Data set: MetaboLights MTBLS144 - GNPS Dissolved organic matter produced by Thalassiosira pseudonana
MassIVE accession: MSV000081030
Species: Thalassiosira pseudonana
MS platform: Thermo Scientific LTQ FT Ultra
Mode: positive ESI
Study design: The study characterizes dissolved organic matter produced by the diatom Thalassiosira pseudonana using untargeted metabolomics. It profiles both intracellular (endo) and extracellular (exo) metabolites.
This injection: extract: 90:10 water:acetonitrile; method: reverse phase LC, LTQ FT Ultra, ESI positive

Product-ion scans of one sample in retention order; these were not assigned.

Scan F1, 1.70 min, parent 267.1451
            mass    abundance (%)
=================================
         80.9944                1
        110.1091                1
        122.0729               45
        123.0987                6
        124.0381                8
        127.1028                3
        128.0807                3
        139.0774               17
        140.0742                7
        150.0515                2
        167.0883                1
        174.0013                1
        178.1829                1
        192.0900                3
        204.1043                6
        209.1605               24
        210.1383                2
        219.0391                2
        221.0905               10
        222.1346                8
        231.1902                1
        237.1207              100
        238.0910               11
        239.1243               76
        240.1040                8

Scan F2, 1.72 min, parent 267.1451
            mass    abundance (%)
=================================
        110.0634                1
        122.0993               44
        123.0908                6
        124.0760                7
        127.0924                4
        128.0639                5
        139.0829               21
        140.0731               10
        150.0504                2
        167.0618                2
        176.1280                1
        191.1117                1
        192.1197                2
        204.0584                5
        209.1001               22
        210.1502                2
        219.1005                2
        221.1103               11
        222.1290               10
        231.1255                2
        237.0949              100
        238.1483               10
        239.1143               73
        240.1309                7

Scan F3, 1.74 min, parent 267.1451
            mass    abundance (%)
=================================
         81.1000                2
        110.0523                1
        122.0648               49
        123.0687                7
        124.1047                8
        127.1358                5
        128.1101                5
        139.0958               23
        140.0270               13
        145.0801                1
        150.1046                2
        167.0698                3
        191.1944                1
        192.0701                3
        204.0784                6
        209.1010               22
        210.1133                2
        219.1629                2
        221.1592               10
        222.1322                9
        223.2102                2
        231.0536                1
        237.0742              100
        238.1656               11
        239.1273               84
        240.1221                9

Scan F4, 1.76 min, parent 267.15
            mass    abundance (%)
=================================
         81.1133                2
        122.1133               48
        123.0177                7
        124.0971                8
        127.0643                6
        128.0637                7
        139.1134               28
        140.0806               16
        145.0378                1
        146.0890                1
        150.0721                3
        167.0553                1
        178.1463                1
        192.1033                3
        204.0831                7
        209.1619               22
        210.0819                3
        219.0640                1
        221.1082               12
        222.0995                7
        223.0895                2
        231.0783                2
        237.1574              100
        238.0914               12
        239.1585               78
        240.0873                8

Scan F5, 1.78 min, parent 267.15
            mass    abundance (%)
=================================
        122.0927               47
        123.0939                7
        124.0735                8
        127.0936                7
        128.0498                8
        139.1278               30
        140.1184               22
        141.1219                1
        144.0830                2
        145.0749                1
        150.0899                2
        167.0759                2
        176.1177                1
        192.2095                2
        204.0736                6
        209.1620               21
        210.1377                2
        219.0662                2
        221.0948               10
        222.1406                8
        223.0297                1
        231.1169                2
        237.1581              100
        238.1431               11
        239.1501               73
        240.1459                6

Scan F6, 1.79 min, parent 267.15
            mass    abundance (%)
=================================
        110.0844                2
        122.0645               54
        123.0430                7
        124.0888               10
        127.0421                8
        128.0769                8
        139.1003               31
        140.0564               21
        144.0447                2
        145.0947                1
        150.0428                2
        167.1127                3
        174.1621                1
        192.1186                2
        204.1252                6
        209.1622               24
        210.1476                2
        219.0898                2
        221.1586               10
        222.0844                8
        231.1356                2
        237.1455              100
        238.1524               11
        239.1343               78
        240.1071                5

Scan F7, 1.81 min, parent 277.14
            mass    abundance (%)
=================================
        127.1037               30
        128.0377                1
        139.0713              100
        140.0661                5
        151.0702               30
        152.0947                1

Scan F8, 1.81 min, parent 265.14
            mass    abundance (%)
=================================
        122.0669               14
        127.0170               34
        139.0897              100
        144.0608                8
        167.0966               17
        202.1045                5
        219.0896                3
        237.1068                1

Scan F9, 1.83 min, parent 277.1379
            mass    abundance (%)
=================================
        127.0892               30
        128.0932                2
        139.0577              100
        139.9831                5
        151.0321               28
        152.0755                2

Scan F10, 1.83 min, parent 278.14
            mass    abundance (%)
=================================
        127.0559               32
        128.0503                1
        139.0475              100
        140.0654                6
        151.0774               29
        152.0215                3

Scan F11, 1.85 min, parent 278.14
            mass    abundance (%)
=================================
        127.0836               31
        128.1224                2
        139.0927              100
        140.0094                7
        151.0701               29
        152.0431                2

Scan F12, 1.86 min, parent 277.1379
            mass    abundance (%)
=================================
        127.0295               30
        128.0899                2
        139.0907              100
        140.0278                5
        151.0237               28
        152.0881                3

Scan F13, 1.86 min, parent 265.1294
            mass    abundance (%)
=================================
        122.0919                6
        127.1307                6
        139.0812               25
        144.0279                2
        167.0395              100
        168.0810                2
        184.1024                1
        202.0567               26
        219.0350               15
        237.2154                1

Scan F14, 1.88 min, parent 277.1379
            mass    abundance (%)
=================================
        127.1169               29
        127.9683                1
        139.0296              100
        140.0394                6
        151.0692               29
        152.0413                2

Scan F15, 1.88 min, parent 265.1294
            mass    abundance (%)
=================================
        122.0704                9
        127.0820               11
        139.0807               37
        144.0656                4
        167.0835              100
        168.0834                4
        202.0793               20
        219.0753               13
        220.0963                2
        237.1749                6

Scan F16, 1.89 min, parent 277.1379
            mass    abundance (%)
=================================
        127.0811               31
        128.1584                1
        139.1077              100
        140.0259                5
        151.0415               30
        152.0590                1

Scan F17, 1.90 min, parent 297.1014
            mass    abundance (%)
=================================
        122.1048              100
        123.0505                8
        139.1206                3
        148.0704                4
        150.0886                3
        163.0881                8
        165.0477                3
        167.0338               13
        186.1011                4
        187.1095                5
        188.0760               15
        189.1158                3
        203.0677                4
        204.1311                4
        205.1089                8
        221.0593                6
        233.0899               23
        234.0557                5
        249.1256                4
        250.0838                5
        251.0544               14
        252.0595               12
        253.0470                3
        255.8195                4
        261.0721                5
        261.9792                7
        269.1075               73
        270.0924               11

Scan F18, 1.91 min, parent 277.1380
            mass    abundance (%)
=================================
        127.0895               32
        128.0122                1
        139.0724              100
        140.0841                5
        151.0536               28
        152.0157                1

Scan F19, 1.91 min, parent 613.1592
            mass    abundance (%)
=================================
        208.9919                1
        211.0092                2
        231.0869                2
        235.0841                1
        288.0885                4
        321.9088                1
        355.0458              100
        390.9081                1
        409.0589                7
        466.0571               15
        484.0473               66
        538.0093                3
        567.0652               10

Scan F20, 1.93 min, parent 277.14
            mass    abundance (%)
=================================
        127.0908               31
        128.0514                1
        139.0683              100
        140.0357                5
        151.0758               31
        152.0625                2

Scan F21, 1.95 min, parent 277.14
            mass    abundance (%)
=================================
        127.0780               31
        128.0170                2
        139.0707              100
        140.0487                4
        151.0695               27
        152.0549                1

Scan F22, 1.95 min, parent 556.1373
            mass    abundance (%)
=================================
        176.9761                1
        231.0124                5
        235.0308                4
        288.0400                4
        297.9976              100
        299.0044                3
        321.9402                1
        352.0429                2
        409.0353               26
        410.0303                1
        426.2337                1
        427.0745               97
        428.0741                2
        520.0182                2

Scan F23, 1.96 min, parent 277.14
            mass    abundance (%)
=================================
        127.0874               32
        128.0027                1
        139.0424              100
        140.0321                5
        151.0352               29
        152.0690                1
        235.0094                1

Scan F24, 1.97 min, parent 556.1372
            mass    abundance (%)
=================================
        176.8419                1
        231.0408                7
        235.0261                5
        265.1448                1
        288.1404                5
        297.9995              100
        299.0361                7
        322.0276                2
        352.0867                3
        409.0443               27
        410.0856                1
        425.6778                2
        427.0826               99
        428.0328                5
        462.9240                1
        493.2021                1
        508.9979                3
        509.9711                2
        511.1597                3
        514.9055                2
        519.8943                2

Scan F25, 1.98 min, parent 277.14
            mass    abundance (%)
=================================
        127.0711               29
        128.0398                1
        139.0906              100
        140.0381                5
        151.0342               27
        152.0911                1
        235.0486                1

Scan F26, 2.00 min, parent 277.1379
            mass    abundance (%)
=================================
        127.0736               32
        128.0220                1
        139.0719              100
        140.0256                5
        151.0212               29
        152.0384                2
        235.1199                1

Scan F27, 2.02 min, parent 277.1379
            mass    abundance (%)
=================================
        127.0757               29
        128.0779                1
        139.0531              100
        140.0418                5
        151.0332               30
        152.0215                2
        235.2129                1

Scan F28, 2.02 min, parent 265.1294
            mass    abundance (%)
=================================
        122.0750                4
        127.1153                4
        139.0870               15
        144.0169                1
        167.1003              100
        168.1201                2
        202.0424               24
        203.0507                1
        219.1224               16
        237.0874                1

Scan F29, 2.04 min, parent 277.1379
            mass    abundance (%)
=================================
        127.0869               32
        139.0427              100
        140.0221                5
        151.0668               29
        152.0085                2
        235.1271                2

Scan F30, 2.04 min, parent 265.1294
            mass    abundance (%)
=================================
        122.1132                5
        127.0647                5
        139.1055               20
        144.0716                2
        167.1029              100
        168.1896                3
        202.1020               27
        203.0743                1
        219.1514               18
        220.0743                2
        224.0931                2

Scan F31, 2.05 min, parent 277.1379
            mass    abundance (%)
=================================
        127.0736               30
        128.0533                2
        139.0585              100
        140.0437                5
        151.0286               29
        151.9898                1
        235.1467                2

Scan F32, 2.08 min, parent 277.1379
            mass    abundance (%)
=================================
        127.0614               32
        128.0967                2
        139.0600              100
        139.9681                6
        151.0368               28
        152.1583                2
        235.1027                4

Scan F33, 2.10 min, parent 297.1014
            mass    abundance (%)
=================================
        115.0372                3
        122.0875              100
        123.0595                8
        139.1603                2
        140.1523                2
        148.0800                4
        163.0930                8
        165.1217                3
        167.0808                9
        176.1244                2
        186.0340                4
        187.1161                6
        188.1017               13
        189.1045                3
        203.0966                4
        204.0895                4
        205.1076                7
        206.0746                2
        213.1419                2
        221.0565                5
        222.0730                2
        233.0826               21
        234.0681                4
        249.0949                3
        250.9769               10
        252.0503               12
        269.1083               71
        270.0509               10

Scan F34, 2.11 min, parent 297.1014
            mass    abundance (%)
=================================
        122.0758              100
        123.0248                7
        131.0383                2
        139.0802                3
        140.1721                2
        148.0687                3
        150.0640                5
        163.1060                8
        165.1543                3
        167.1012               10
        185.0242                2
        186.1609                4
        187.1027                5
        188.1477               14
        189.0653                2
        203.0959                3
        204.1463                5
        205.1544                7
        221.0855                5
        222.0861                2
        233.1308               21
        234.1396                4
        249.0623                4
        250.0873                3
        251.1189               12
        252.0305               11
        269.0542               65
        270.0850                9

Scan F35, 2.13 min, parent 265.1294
            mass    abundance (%)
=================================
        122.0654                4
        127.0755                2
        139.1051               17
        144.0475                1
        167.1104              100
        168.0387                5
        202.0446                2
        219.1472                3
        220.0782                1
        223.9097                3
        237.0776               13
        238.1374                1

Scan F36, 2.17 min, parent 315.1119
            mass    abundance (%)
=================================
        122.0801                6
        131.0730                2
        138.0847                2
        139.1080               21
        167.0971               27
        185.0663                2
        220.0444                1
        221.0541                3
        233.1141                1
        249.1241                4
        250.0656                1
        251.0578              100
        252.1199                3
        268.2307                2
        269.0746               99
        270.0374                3
        279.0973                1

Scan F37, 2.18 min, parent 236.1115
            mass    abundance (%)
=================================
         85.1221                3
        127.0767                2
        146.0234                1
        150.8752                1
        152.0678              100
        153.0656                6
        177.1497                7
        194.0045               57
        195.0865                3
        202.2036                2

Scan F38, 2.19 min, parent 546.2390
            mass    abundance (%)
=================================
        159.0341                3
        171.1018               11
        177.0224                4
        189.0406              100
        194.8030                4
        204.9863                1
        231.0118                2
        233.1759                1
        239.0094                1
        248.9002                5
        269.0183                7
        287.0378               21
        299.0946                3
        304.7916               19
        310.9421                3
        317.0262               12
        323.0903                3
        329.0171                3
        333.8345                1
        334.7481               43
        335.2895                1
        340.1025                1
        340.8311               32
        347.0976                3
        364.9503               31
        383.0775               10
        465.2349                1
        511.0154               10

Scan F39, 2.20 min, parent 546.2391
            mass    abundance (%)
=================================
        159.0231                2
        171.0227               16
        176.9270                5
        188.9784              100
        194.8527                3
        205.0036                2
        238.9998                2
        249.0603                3
        269.0825                6
        287.0185               18
        298.8464                5
        304.8821               17
        316.9338               31
        322.8840                3
        329.0047                3
        334.2620               16
        334.8951               53
        340.4186               10
        340.9537               15
        347.0328                3
        365.0111               39
        381.1534                4
        382.3689               36
        382.8888               25
        430.0408                1
        474.7890                1
        509.1831                2
        510.9980               33

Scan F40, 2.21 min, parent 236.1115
            mass    abundance (%)
=================================
        105.1343                1
        127.1302                1
        146.0599                6
        150.9451                2
        152.0475              100
        153.0230                9
        177.1320                9
        179.1448                4
        189.0829                1
        194.0560               46
        195.0433                4
        201.1833                2
        202.1327                2
        205.9832                1
        207.2133                3
        209.2041                2

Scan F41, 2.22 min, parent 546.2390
            mass    abundance (%)
=================================
        171.0302               17
        177.1027                2
        188.9327              100
        194.8936                2
        204.9811                1
        221.1259                2
        238.9715                2
        249.0274                2
        256.9518                2
        268.9857                5
        286.9304               18
        299.1119                4
        304.8339                9
        311.0166                2
        316.9940               50
        322.9885                2
        333.6685                5
        335.1489               13
        340.8566               14
        347.0373                3
        365.0283               36
        381.7737                7
        382.6570               34
        463.1632                1
        464.9900                1
        474.7962                3
        510.0957                1
        511.0452               56

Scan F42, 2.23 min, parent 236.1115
            mass    abundance (%)
=================================
         85.0896               13
        146.1696                4
        150.9778                5
        152.0439              100
        153.0002                9
        161.1904                1
        175.8835                1
        176.9842                8
        177.9254                3
        179.0722                8
        189.1224                3
        190.0381                1
        191.0901                2
        192.9690                1
        194.0546               49
        195.0560               13
        199.0282                1
        201.1877                1
        202.0716                4
        206.1558                3
        207.2597                3
        209.1132                6
        219.1836                3

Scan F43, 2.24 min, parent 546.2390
            mass    abundance (%)
=================================
        171.0456               20
        189.0130              100
        221.1890                3
        239.1444                2
        269.0249                3
        287.1368               17
        298.9446                6
        304.9543               11
        311.0269                4
        317.0195               60
        333.3805                3
        334.6956               98
        340.9019                8
        343.2726                2
        365.0276               38
        381.7639                8
        382.2959               18
        382.8224               18
        414.2792                4
        430.3080                2
        457.0662                2
        485.9292                2
        491.5137                2
        501.5980                3
        504.5050                4
        509.8166                3
        510.3901                4
        511.1115               66

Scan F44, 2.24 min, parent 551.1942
            mass    abundance (%)
=================================
        211.1264                1
        217.1048               41
        218.0699                3
        363.0322              100
        364.1292               14
        405.1132               77
        406.1186               11
        469.1537                1
        471.0078                2
        491.2675                1
        492.1194                2
        503.7720                1
        505.0959                1
        505.9575                2
        509.8266                1
        510.6058                1
        511.3021                2
        514.1545                2
        514.8938                4

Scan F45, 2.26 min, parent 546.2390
            mass    abundance (%)
=================================
        171.0039               17
        189.1075              100
        256.8407                4
        269.1184                4
        286.9702               17
        299.0235                3
        304.7745               17
        317.0052               42
        333.0776                3
        333.7823                4
        334.6915               78
        335.2337               11
        341.0338               22
        347.1013                3
        364.9523               50
        382.1883               18
        382.8878               20
        414.9189                4
        465.3954                4
        487.1840                4
        492.0910                7
        492.8770                9
        503.2487                4
        504.5020               18
        505.8722                9
        508.7233                6
        510.1962                7
        511.0197               50

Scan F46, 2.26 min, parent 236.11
            mass    abundance (%)
=================================
         85.0923               18
        127.0403                3
        133.0499                2
        146.1587                4
        150.9182                7
        152.0667              100
        153.1597                9
        154.9240                1
        161.1405                1
        176.9967                9
        178.1646                1
        179.0389                9
        180.1983                3
        189.0820               10
        189.9504                3
        191.0688                3
        192.0483                2
        193.0505                3
        194.0659               52
        194.8810               20
        196.0285                5
        199.0285                2
        200.0784                3
        201.1235                3
        202.1858                2
        205.9302                2
        207.1560                6
        209.0882               12

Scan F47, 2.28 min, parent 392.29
            mass    abundance (%)
=================================
        121.0588                1
        149.0200              100
        150.0437                7
        166.9302               23
        167.9673                2
        278.8871               18
        279.9927                3
        345.9748                1

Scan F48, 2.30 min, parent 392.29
            mass    abundance (%)
=================================
        121.1393                1
        149.0329              100
        149.9755                6
        166.9788               24
        168.0327                1
        260.1177                2
        260.7809                2
        278.9351               19
        280.0573                2

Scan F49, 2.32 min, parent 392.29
            mass    abundance (%)
=================================
        149.0077              100
        150.0240                5
        166.9984               22
        167.9208                1
        278.8605               18
        279.9272                2
        350.6932                1

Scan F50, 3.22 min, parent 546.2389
            mass    abundance (%)
=================================
        188.9972              100
        221.0917                3
        239.0040                5
        317.1106               16
        334.3188                9
        334.9496               20
        347.1149                3
        365.0318               82
        381.0625                8
        381.7946               13
        412.0912                5
        418.1115                3
        447.9285                3
        474.8649                5
        489.3990                3
        491.3364                3
        492.5285               12
        498.9212               11
        499.8284               12
        500.9145                7
        504.8024                5
        505.5716                4
        509.6754                3
        510.4892                9
        510.9901               52
        512.4142                6
        513.2098                8
        523.8511                3

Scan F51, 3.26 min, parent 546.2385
            mass    abundance (%)
=================================
        170.9933               19
        188.9274              100
        239.2133                5
        286.7487                4
        298.7242                5
        305.0891                4
        316.9668               13
        334.2844                4
        334.8312               28
        364.9691               91
        381.4180                9
        382.0079               10
        382.6609               41
        394.1237                4
        399.1488                3
        409.9407                3
        412.0905                8
        467.2301                3
        477.7330                5
        491.6750               13
        492.5345               12
        498.9778               19
        499.7544               17
        500.6864                7
        504.1572                4
        510.9398               52
        511.5272                4
        517.4725                5
